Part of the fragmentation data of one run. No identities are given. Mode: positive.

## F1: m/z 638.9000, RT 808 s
big peaks (50-100%): [283.077; 311.155]
small peaks (0-15%): [284.108; 312.148; 356.181; 357.139; 377.334; 394.991; 424.897; 491.236; 497.147; 603.364; 620.320; 621.668]

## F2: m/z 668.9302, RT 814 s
big peaks (50-100%): [242.803; 283.106; 284.165; 311.236; 587.070]
mid-size peaks (15-50%): [333.105; 418.866; 513.116; 557.174; 585.138; 588.172; 602.303; 631.374; 667.343]

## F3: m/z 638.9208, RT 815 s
big peaks (50-100%): [283.107]
mid-size peaks (15-50%): [311.058; 312.724; 380.928; 534.523; 569.334; 579.464; 623.023]
small peaks (0-15%): [343.054; 467.053; 571.334; 591.772; 601.243; 621.866]

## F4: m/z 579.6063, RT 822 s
big peaks (50-100%): [506.120; 507.114]
mid-size peaks (15-50%): [338.929; 507.392]
small peaks (0-15%): [208.085; 282.959; 296.947; 325.053; 327.053; 446.241; 505.296; 508.139; 509.139; 560.490]

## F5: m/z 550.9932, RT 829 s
big peaks (50-100%): [298.212]
mid-size peaks (15-50%): [296.207]
small peaks (0-15%): [250.990; 265.052; 283.212; 299.256; 356.238; 360.085; 379.990; 433.208; 489.186; 491.146; 508.397; 534.345]

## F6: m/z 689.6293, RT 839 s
big peaks (50-100%): [622.466; 653.297]
mid-size peaks (15-50%): [265.096; 305.209; 350.028; 405.022; 432.991; 544.242; 606.292; 607.315; 620.178; 630.241; 646.303; 671.450]

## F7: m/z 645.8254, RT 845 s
big peaks (50-100%): [515.168; 535.116; 563.083; 573.432; 600.147]
mid-size peaks (15-50%): [332.946; 370.991; 388.928; 392.022; 478.116; 517.990; 577.336; 618.272; 628.179]

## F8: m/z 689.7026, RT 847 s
big peaks (50-100%): [606.098; 607.316; 617.450; 622.590; 653.292]
mid-size peaks (15-50%): [311.116; 336.803; 433.116; 477.209; 545.380; 559.241; 603.371; 609.226; 630.366]

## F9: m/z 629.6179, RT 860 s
big peaks (50-100%): [331.084; 344.990; 389.056; 471.225; 547.107; 555.272; 562.273; 583.364]
mid-size peaks (15-50%): [382.209; 393.053; 471.898; 511.223; 535.522; 584.337]

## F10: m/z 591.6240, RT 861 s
big peaks (50-100%): [251.022; 258.145; 271.022; 299.240; 301.991; 319.117; 319.963; 324.272; 357.155; 525.116; 554.212]
mid-size peaks (15-50%): [305.053; 335.146; 463.147]

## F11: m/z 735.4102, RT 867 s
big peaks (50-100%): [501.163; 520.215; 653.368; 654.048; 654.353]
mid-size peaks (15-50%): [385.067; 502.198; 503.340; 518.223; 519.269; 652.884; 731.556; 732.507; 733.410]

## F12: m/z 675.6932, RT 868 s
big peaks (50-100%): [336.036; 388.932; 418.975; 549.199; 592.240; 593.234]
mid-size peaks (15-50%): [335.069; 349.981; 389.947; 541.303; 542.210; 546.144; 555.159; 657.260]

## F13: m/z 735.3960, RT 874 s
big peaks (50-100%): [654.335]
mid-size peaks (15-50%): [270.928; 594.241; 655.211; 711.960]
small peaks (0-15%): [352.053; 381.022; 525.250; 559.397; 615.273; 647.534; 649.499; 651.272; 676.215]

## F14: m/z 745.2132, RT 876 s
big peaks (50-100%): [663.412; 664.376]
mid-size peaks (15-50%): [607.349; 608.326; 665.348]
small peaks (0-15%): [551.207; 552.223; 609.153; 609.376; 662.690; 666.343; 736.136; 738.529; 739.469]

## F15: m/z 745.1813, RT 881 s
big peaks (50-100%): [663.380]
mid-size peaks (15-50%): [607.280; 664.336]
small peaks (0-15%): [495.053; 607.501; 608.334; 662.303; 664.475; 664.734; 665.295; 665.460; 666.522; 675.389; 677.385]

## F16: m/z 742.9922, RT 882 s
big peaks (50-100%): [663.370]
mid-size peaks (15-50%): [607.312; 664.353]
small peaks (0-15%): [552.250; 608.273; 608.547; 662.310; 663.780; 664.817; 665.344; 675.424]

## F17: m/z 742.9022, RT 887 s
big peaks (50-100%): [663.354]
mid-size peaks (15-50%): [664.325]
small peaks (0-15%): [551.295; 607.258; 607.427; 607.881; 608.243; 608.546; 663.801; 665.274; 675.285]

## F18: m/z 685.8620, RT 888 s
big peaks (50-100%): [250.991; 515.228; 612.710; 640.280; 641.341]
mid-size peaks (15-50%): [318.084; 396.885; 428.064; 428.997; 430.991; 582.365; 603.315; 605.367; 662.960]

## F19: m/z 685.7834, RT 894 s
big peaks (50-100%): [603.211; 640.260]
mid-size peaks (15-50%): [318.217; 331.046; 404.960; 428.039; 429.059; 513.321; 515.203; 585.473; 619.360; 639.240; 641.173; 665.473]

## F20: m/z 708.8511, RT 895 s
big peaks (50-100%): [663.362]
mid-size peaks (15-50%): [607.295; 608.276; 664.343]
small peaks (0-15%): [551.196; 552.235; 553.253; 606.957; 609.278; 609.477; 641.523; 663.771; 665.422; 691.231]

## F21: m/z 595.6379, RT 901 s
big peaks (50-100%): [171.022; 257.054; 295.053; 295.897; 327.959; 422.397; 441.085; 470.086]
mid-size peaks (15-50%): [267.115; 283.083; 283.926; 317.053; 405.145; 425.172]

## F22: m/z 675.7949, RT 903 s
big peaks (50-100%): [541.103; 563.113; 592.338; 593.285; 595.322; 657.178]
mid-size peaks (15-50%): [249.928; 338.152; 439.241; 473.116; 564.084; 594.149; 595.100; 607.648]

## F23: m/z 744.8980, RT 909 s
big peaks (50-100%): [664.379]
mid-size peaks (15-50%): [608.280; 665.416]
small peaks (0-15%): [266.834; 489.293; 490.334; 571.303; 609.259; 635.273; 663.308; 664.053; 677.428; 708.772; 740.308]

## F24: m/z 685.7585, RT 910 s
big peaks (50-100%): [640.339]
mid-size peaks (15-50%): [321.084; 428.176; 430.090; 445.741; 447.022; 479.272; 487.991; 497.085; 513.255; 515.166; 589.334; 598.178]
small peaks (0-15%): [501.147]

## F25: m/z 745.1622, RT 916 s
big peaks (50-100%): [664.271]
mid-size peaks (15-50%): [443.058; 487.269; 504.277; 625.491; 661.208; 665.477; 677.447; 726.522; 727.428; 743.389; 743.651]
small peaks (0-15%): [423.115; 679.584]

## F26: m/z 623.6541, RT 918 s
big peaks (50-100%): [375.147; 424.991; 519.296; 576.303]
mid-size peaks (15-50%): [171.022; 248.960; 329.959; 369.115; 389.335; 416.991; 485.053; 543.022; 543.898; 579.354]

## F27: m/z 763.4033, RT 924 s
big peaks (50-100%): [529.256; 547.203; 681.359]
mid-size peaks (15-50%): [413.101; 530.259; 548.220; 682.297]
small peaks (0-15%): [414.095; 531.275; 545.164; 546.290; 680.507; 683.284; 760.115]

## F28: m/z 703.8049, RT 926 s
big peaks (50-100%): [388.909; 418.915; 569.180]
mid-size peaks (15-50%): [420.102; 463.060; 563.461; 564.348; 570.248; 577.147; 621.228; 631.572; 674.367; 685.398]
small peaks (0-15%): [317.022]

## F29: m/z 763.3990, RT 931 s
big peaks (50-100%): [530.238; 682.299]
mid-size peaks (15-50%): [394.251; 414.241; 455.116; 487.772; 621.201; 675.398; 681.393; 681.960; 683.291; 695.429; 719.376; 720.556]

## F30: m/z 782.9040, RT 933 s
big peaks (50-100%): [501.187]
mid-size peaks (15-50%): [472.241; 502.234; 520.063; 527.177; 556.085; 600.413; 627.303; 699.087; 701.256; 722.333; 739.421]
small peaks (0-15%): [528.240; 702.023]

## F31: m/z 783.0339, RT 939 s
big peaks (50-100%): [495.085; 501.262]
mid-size peaks (15-50%): [502.459; 519.147; 527.200; 528.150; 627.367; 682.244; 698.116; 699.210; 701.491; 713.272; 714.400; 737.586]

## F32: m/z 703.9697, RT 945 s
big peaks (50-100%): [418.981; 569.293]
mid-size peaks (15-50%): [570.288]
small peaks (0-15%): [262.965; 263.983; 284.952; 419.875; 430.200; 435.095; 619.305; 621.357; 623.229; 643.428; 701.446]

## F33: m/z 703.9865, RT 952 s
big peaks (50-100%): [418.883; 569.236; 621.452]
mid-size peaks (15-50%): [419.988; 463.014; 525.334; 684.584; 685.335; 690.397]
small peaks (0-15%): [263.118; 563.415; 570.392; 570.622; 702.340]

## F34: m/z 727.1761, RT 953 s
big peaks (50-100%): [681.360; 682.355]
mid-size peaks (15-50%): [725.453]
small peaks (0-15%): [427.964; 531.523; 545.162; 547.038; 645.205; 655.241; 667.366; 680.150; 696.304; 707.866; 711.523]

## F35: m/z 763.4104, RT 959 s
big peaks (50-100%): [480.226; 482.226]
mid-size peaks (15-50%): [483.264; 498.075; 550.031; 621.456; 681.544; 682.390; 683.275; 689.584]
small peaks (0-15%): [271.022; 498.961; 582.249; 683.064]

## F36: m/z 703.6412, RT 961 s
big peaks (50-100%): [418.965]
mid-size peaks (15-50%): [349.990; 369.022; 376.022; 418.212; 474.022; 563.414; 569.085; 575.147; 621.147; 684.377]
small peaks (0-15%): [305.115; 573.366; 685.396]

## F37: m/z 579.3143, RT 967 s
big peaks (50-100%): [196.928; 338.991; 374.959; 423.272; 517.147; 561.523]
mid-size peaks (15-50%): [257.021; 327.270; 460.115; 498.207]
small peaks (0-15%): [226.844]

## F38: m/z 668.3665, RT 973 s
big peaks (50-100%): [586.312; 587.306]
mid-size peaks (15-50%): [588.258]
small peaks (0-15%): [283.115; 311.241; 355.147; 434.990; 530.275; 587.674; 588.029; 589.054; 589.427; 633.490; 651.272]

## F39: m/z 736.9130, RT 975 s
big peaks (50-100%): [456.187]
mid-size peaks (15-50%): [236.078; 457.206; 474.248; 480.151; 481.175; 654.243]
small peaks (0-15%): [475.231; 480.327; 498.160; 498.367; 615.283; 655.278; 656.290]

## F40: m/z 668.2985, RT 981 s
big peaks (50-100%): [282.928; 586.392; 588.314]
mid-size peaks (15-50%): [271.147; 311.148; 366.334; 393.209; 427.209; 457.178; 464.022; 584.366; 587.327; 587.695; 589.404]

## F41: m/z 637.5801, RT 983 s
big peaks (50-100%): [383.010; 410.991]
mid-size peaks (15-50%): [312.146; 359.116; 385.210; 501.149; 524.178; 525.388; 577.490]
small peaks (0-15%): [350.208; 458.179; 464.051; 606.238; 619.247]

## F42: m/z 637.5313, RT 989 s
big peaks (50-100%): [339.053; 394.022; 451.115; 483.088; 553.086]
mid-size peaks (15-50%): [283.115; 374.990; 411.240; 468.959; 512.053; 555.366; 610.535; 618.523; 619.523]

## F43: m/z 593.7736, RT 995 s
big peaks (50-100%): [284.022; 327.178; 339.046; 465.209]
mid-size peaks (15-50%): [313.085; 367.086; 419.959; 424.867; 511.240; 529.396; 577.618]
small peaks (0-15%): [239.231; 425.033; 577.239]

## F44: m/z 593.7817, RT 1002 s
big peaks (50-100%): [314.242]
mid-size peaks (15-50%): [264.866; 339.271; 437.085; 523.834; 577.420]
small peaks (0-15%): [248.240; 286.115; 375.980]

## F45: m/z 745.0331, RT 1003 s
big peaks (50-100%): [664.407]
mid-size peaks (15-50%): [317.053; 461.053; 463.059; 464.210; 489.364; 510.524; 589.334; 603.253; 603.496; 608.554; 662.356; 663.142; 743.488]

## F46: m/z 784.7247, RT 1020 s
big peaks (50-100%): [501.132; 527.241]
mid-size peaks (15-50%): [445.101; 469.804; 501.314; 502.085; 503.153; 529.205; 599.440; 600.548; 700.287; 723.037; 778.834; 782.535]

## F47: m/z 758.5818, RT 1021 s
big peaks (50-100%): [501.174; 502.194]
mid-size peaks (15-50%): [477.016; 551.428; 552.360; 573.417; 633.446; 634.312; 658.336; 669.464; 675.369; 686.397; 720.406; 739.659]

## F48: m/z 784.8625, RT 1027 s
big peaks (50-100%): [527.251]
mid-size peaks (15-50%): [359.053; 433.241; 502.305; 503.224; 505.261; 508.584; 522.090; 522.264; 722.456; 723.326; 779.396; 780.331; 781.575]

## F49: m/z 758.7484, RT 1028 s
big peaks (50-100%): [501.156]
mid-size peaks (15-50%): [503.044; 573.335; 675.266; 676.301]
small peaks (0-15%): [321.053; 421.022; 477.036; 478.960; 501.449; 584.522; 619.463; 635.334; 741.541]

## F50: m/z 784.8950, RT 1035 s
big peaks (50-100%): [503.186; 712.116]
mid-size peaks (15-50%): [373.115; 502.960; 522.347; 527.185; 527.338; 529.429; 599.397; 642.178; 717.398; 723.335; 764.616; 765.650]

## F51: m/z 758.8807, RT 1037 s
big peaks (50-100%): [478.178; 502.291; 503.188; 507.178; 698.714]
mid-size peaks (15-50%): [315.022; 486.022; 587.587; 642.344; 665.178; 676.334; 678.210; 740.158; 740.398]

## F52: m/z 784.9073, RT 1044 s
big peaks (50-100%): [502.092; 503.035; 522.153; 699.686]
mid-size peaks (15-50%): [431.054; 501.230; 504.210; 512.146; 527.116; 601.118; 611.334; 702.305; 722.397; 764.897]

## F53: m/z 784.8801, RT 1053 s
big peaks (50-100%): [502.242; 522.242; 606.960]
mid-size peaks (15-50%): [234.865; 378.084; 527.241; 528.084; 529.173; 552.115; 601.523; 627.395; 666.209; 710.085; 768.553]

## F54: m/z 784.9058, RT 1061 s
big peaks (50-100%): [763.272; 766.494]
mid-size peaks (15-50%): [444.022; 504.053; 548.241; 599.331; 631.021; 665.429; 687.457; 702.865; 739.178; 757.846]
small peaks (0-15%): [758.866; 773.272]

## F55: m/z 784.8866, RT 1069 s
big peaks (50-100%): [444.990; 473.022; 575.865; 704.115]
mid-size peaks (15-50%): [701.958]
small peaks (0-15%): [744.542]

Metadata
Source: Fungi
Mass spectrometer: amaZon X
Preparation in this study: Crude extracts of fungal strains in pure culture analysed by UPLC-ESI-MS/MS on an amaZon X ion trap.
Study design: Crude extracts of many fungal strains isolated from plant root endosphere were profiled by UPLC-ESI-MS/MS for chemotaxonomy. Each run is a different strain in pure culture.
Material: crude extract of pure fungal culture
Method: UPLC-ESI-MS/MS, amaZon X
Setting: root endosphere isolate
Study: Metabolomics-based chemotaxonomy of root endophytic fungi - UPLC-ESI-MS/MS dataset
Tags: Endophytes, Fungi
